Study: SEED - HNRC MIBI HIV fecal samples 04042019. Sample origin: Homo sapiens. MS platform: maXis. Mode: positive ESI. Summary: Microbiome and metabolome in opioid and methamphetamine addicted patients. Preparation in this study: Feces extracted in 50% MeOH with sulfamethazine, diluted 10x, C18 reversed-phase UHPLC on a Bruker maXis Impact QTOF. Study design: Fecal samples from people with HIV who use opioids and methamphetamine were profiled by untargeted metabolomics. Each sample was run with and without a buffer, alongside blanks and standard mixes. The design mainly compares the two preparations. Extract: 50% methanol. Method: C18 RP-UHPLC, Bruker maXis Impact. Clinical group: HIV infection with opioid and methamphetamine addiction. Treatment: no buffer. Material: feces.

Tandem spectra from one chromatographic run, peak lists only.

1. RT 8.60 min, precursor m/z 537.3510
m/z|Int.
223.078|0.046
282.288|0.126
299.069|0.057
355.078|0.063
537.350|1.000

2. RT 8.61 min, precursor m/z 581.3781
m/z|Int.
159.103|0.069
184.889|0.102
381.303|0.047
397.371|0.048
581.375|1.000

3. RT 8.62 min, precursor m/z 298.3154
m/z|Int.
102.091|0.114
298.316|1.000

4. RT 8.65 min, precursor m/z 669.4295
m/z|Int.
184.890|0.072
667.429|0.156
669.436|1.000

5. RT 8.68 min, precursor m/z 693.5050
m/z|Int.
690.435|0.053
691.442|0.039
693.506|1.000

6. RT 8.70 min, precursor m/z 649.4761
m/z|Int.
184.891|0.049
226.254|0.081
244.849|0.045
277.220|0.042
284.819|0.052
646.413|0.092
646.909|0.069
647.912|0.039
649.480|1.000

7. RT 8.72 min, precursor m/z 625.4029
m/z|Int.
331.958|0.021
393.980|0.024
476.001|0.027
477.998|0.043
540.017|0.107
541.022|0.027
558.026|0.029
622.041|1.000
623.045|0.247
625.406|0.064

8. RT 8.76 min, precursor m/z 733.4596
m/z|Int.
233.195|0.062
264.282|0.063
306.295|0.070
730.981|0.052
733.456|1.000

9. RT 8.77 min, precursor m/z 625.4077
m/z|Int.
351.966|0.026
393.978|0.042
413.985|0.021
415.982|0.025
455.993|0.028
476.002|0.036
477.998|0.062
540.017|0.137
541.020|0.030
558.029|0.040
622.040|1.000
623.044|0.248
625.405|0.073

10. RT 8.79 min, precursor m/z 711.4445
m/z|Int.
121.064|0.043
128.956|0.033
184.890|0.041
233.196|0.035
597.416|0.059
708.470|0.068
709.486|0.078
711.441|1.000

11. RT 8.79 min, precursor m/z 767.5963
m/z|Int.
121.103|0.028
161.136|0.022
181.123|0.024
195.142|0.031
215.181|0.042
247.172|0.030
254.262|0.027
275.212|0.033
321.260|0.031
339.272|0.075
340.275|0.021
357.286|1.000
358.289|0.242
359.293|0.031

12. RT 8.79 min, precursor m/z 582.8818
m/z|Int.
95.085|0.036
109.101|0.067
184.890|0.029
242.846|0.029
580.368|0.057
581.377|1.000
582.883|0.326

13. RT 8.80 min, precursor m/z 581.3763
m/z|Int.
159.120|0.043
581.378|1.000

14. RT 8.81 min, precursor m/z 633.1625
m/z|Int.
73.048|0.024
149.048|0.012
209.035|0.018
223.066|0.055
224.067|0.027
225.054|0.035
226.048|0.015
227.047|0.016
267.004|0.037
268.003|0.019
269.001|0.036
281.056|0.031
282.055|0.023
283.053|0.039
284.056|0.014
285.014|0.028
286.015|0.016
287.012|0.031
288.008|0.015
299.066|0.042
300.070|0.030
301.065|0.048
341.024|0.012
343.021|0.033
355.076|0.086
356.080|0.073
357.074|0.138
358.075|0.052
359.032|0.013
359.071|0.018
361.031|0.022
371.105|0.018
372.110|0.018
373.105|0.036
431.093|0.022
633.162|1.000

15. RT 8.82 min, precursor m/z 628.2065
m/z|Int.
73.048|0.091
147.067|0.039
149.046|0.090
167.059|0.042
207.036|0.161
223.067|0.464
224.067|0.153
225.046|0.185
226.045|0.049
267.004|0.228
268.002|0.051
281.056|0.304
282.054|0.093
283.053|0.061
285.014|0.283
286.015|0.092
287.010|0.069
297.085|0.051
299.065|0.398
300.067|0.079
341.024|0.158
342.024|0.070
343.018|0.039
355.077|1.000
356.076|0.338
357.073|0.221
358.070|0.042
359.035|0.185
360.038|0.043
361.031|0.072
371.109|0.177
372.108|0.080
373.108|0.066
429.097|0.104
625.403|0.488
626.409|0.233

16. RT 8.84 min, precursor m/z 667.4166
m/z|Int.
184.891|0.028
233.194|0.025
277.217|0.030
355.216|0.021
523.517|0.026
524.520|0.081
525.511|0.039
631.391|0.021
664.933|0.025
667.415|1.000

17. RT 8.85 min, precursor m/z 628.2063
m/z|Int.
73.047|0.104
149.046|0.047
207.034|0.037
223.067|0.063
225.046|0.064
281.054|0.056
283.043|0.035
299.065|0.033
341.026|0.038
355.076|0.279
356.078|0.112
357.072|0.040
371.108|0.071
429.088|0.036
625.054|0.042
625.326|0.036
625.403|1.000
626.411|0.333

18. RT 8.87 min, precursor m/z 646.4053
m/z|Int.
184.890|0.124
233.193|0.105
642.938|0.069
646.407|1.000

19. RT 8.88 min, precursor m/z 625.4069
m/z|Int.
331.960|0.021
393.979|0.034
455.996|0.031
476.000|0.033
478.001|0.049
540.017|0.140
541.019|0.025
558.029|0.035
622.042|1.000
623.043|0.271
623.390|0.261
623.891|0.165
625.403|0.062

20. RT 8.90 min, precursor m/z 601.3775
m/z|Int.
149.098|0.011
184.894|0.015
233.191|0.017
234.192|0.012
277.222|0.013
363.186|0.012
599.467|0.011
601.376|1.000

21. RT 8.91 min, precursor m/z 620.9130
m/z|Int.
125.994|0.044
233.192|0.028
240.272|0.086
269.938|0.049
274.938|0.029
282.294|0.043
287.952|0.030
289.948|0.064
290.933|0.039
291.944|0.051
292.930|0.029
311.950|0.023
329.963|0.038
331.959|0.109
351.968|0.096
352.952|0.032
353.961|0.052
354.941|0.027
371.977|0.035
373.976|0.055
393.980|0.224
395.976|0.028
411.991|0.027
413.986|0.154
414.980|0.035
415.981|0.161
416.966|0.033
455.997|0.141
457.991|0.050
476.003|0.221
477.006|0.024
477.996|0.372
478.996|0.051
540.016|1.000
541.018|0.110
558.030|0.334

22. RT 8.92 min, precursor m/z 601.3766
m/z|Int.
80.949|0.024
93.070|0.023
121.066|0.023
147.081|0.016
149.097|0.016
165.090|0.018
233.193|0.017
355.219|0.016
601.375|1.000

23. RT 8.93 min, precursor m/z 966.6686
m/z|Int.
946.680|0.023
966.671|1.000

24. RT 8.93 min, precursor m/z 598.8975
m/z|Int.
184.894|1.000
597.359|0.818

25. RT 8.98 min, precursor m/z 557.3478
m/z|Int.
121.065|0.019
184.891|0.036
223.061|0.022
557.348|1.000

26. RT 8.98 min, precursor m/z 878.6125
m/z|Int.
254.218|0.018
255.213|0.009
298.243|0.007
857.632|0.006
874.578|0.007
875.625|0.005
878.616|1.000

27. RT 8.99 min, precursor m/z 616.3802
m/z|Int.
184.890|0.281
240.274|0.122
242.845|0.089
267.001|0.139
277.219|0.149
282.295|0.111
289.945|0.177
331.948|0.106
333.956|0.098
346.793|0.107
351.971|0.234
393.979|0.150
413.982|0.160
415.978|0.250
455.998|0.253
476.002|0.420
477.997|0.559
540.015|0.984
558.024|0.354
616.384|1.000

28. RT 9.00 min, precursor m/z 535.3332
m/z|Int.
80.949|0.045
161.132|0.043
184.896|0.062
256.270|0.058
282.287|0.132
283.290|0.035
495.307|0.106
507.313|0.037
535.335|1.000

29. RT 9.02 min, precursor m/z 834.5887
m/z|Int.
254.215|0.011
255.220|0.010
284.822|0.005
834.588|1.000

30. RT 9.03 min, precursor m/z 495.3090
m/z|Int.
184.892|0.061
492.378|0.086
493.320|0.854
495.309|1.000

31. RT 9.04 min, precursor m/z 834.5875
m/z|Int.
834.588|1.000

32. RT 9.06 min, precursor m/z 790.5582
m/z|Int.
184.076|0.015
254.220|0.007
255.218|0.008
537.347|0.006
790.561|1.000

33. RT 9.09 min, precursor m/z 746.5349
m/z|Int.
746.532|1.000
746.646|0.006

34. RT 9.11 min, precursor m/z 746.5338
m/z|Int.
240.273|0.010
282.293|0.016
284.820|0.007
475.315|0.009
746.532|1.000

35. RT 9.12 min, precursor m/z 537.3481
m/z|Int.
184.893|0.059
281.300|0.046
282.282|0.140
299.309|0.036
346.798|0.053
537.349|1.000

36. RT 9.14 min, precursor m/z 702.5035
m/z|Int.
449.297|0.007
702.506|1.000

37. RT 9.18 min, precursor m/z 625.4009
m/z|Int.
393.975|0.022
455.993|0.021
476.001|0.023
477.996|0.052
540.016|0.123
541.017|0.023
558.026|0.045
622.040|1.000
623.043|0.252
625.403|0.060

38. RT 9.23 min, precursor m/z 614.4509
m/z|Int.
184.891|0.032
242.849|0.018
284.819|0.026
614.450|1.000

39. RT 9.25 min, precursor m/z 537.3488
m/z|Int.
184.891|0.074
242.847|0.046
281.298|0.069
282.285|0.224
283.289|0.056
401.306|0.052
537.351|1.000

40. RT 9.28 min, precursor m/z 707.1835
m/z|Int.
73.047|0.015
151.047|0.013
167.056|0.010
184.890|0.013
209.034|0.011
223.066|0.043
224.063|0.009
225.048|0.015
227.041|0.011
267.004|0.012
268.004|0.009
281.056|0.020
283.054|0.015
284.817|0.010
285.011|0.013
287.010|0.016
299.070|0.020
300.070|0.013
301.065|0.020
342.019|0.010
343.020|0.010
344.021|0.014
355.075|0.040
356.078|0.048
357.073|0.055
358.070|0.019
359.027|0.016
359.072|0.009
360.027|0.010
361.032|0.027
371.108|0.016
373.104|0.025
430.098|0.014
431.093|0.022
447.126|0.011
707.181|1.000
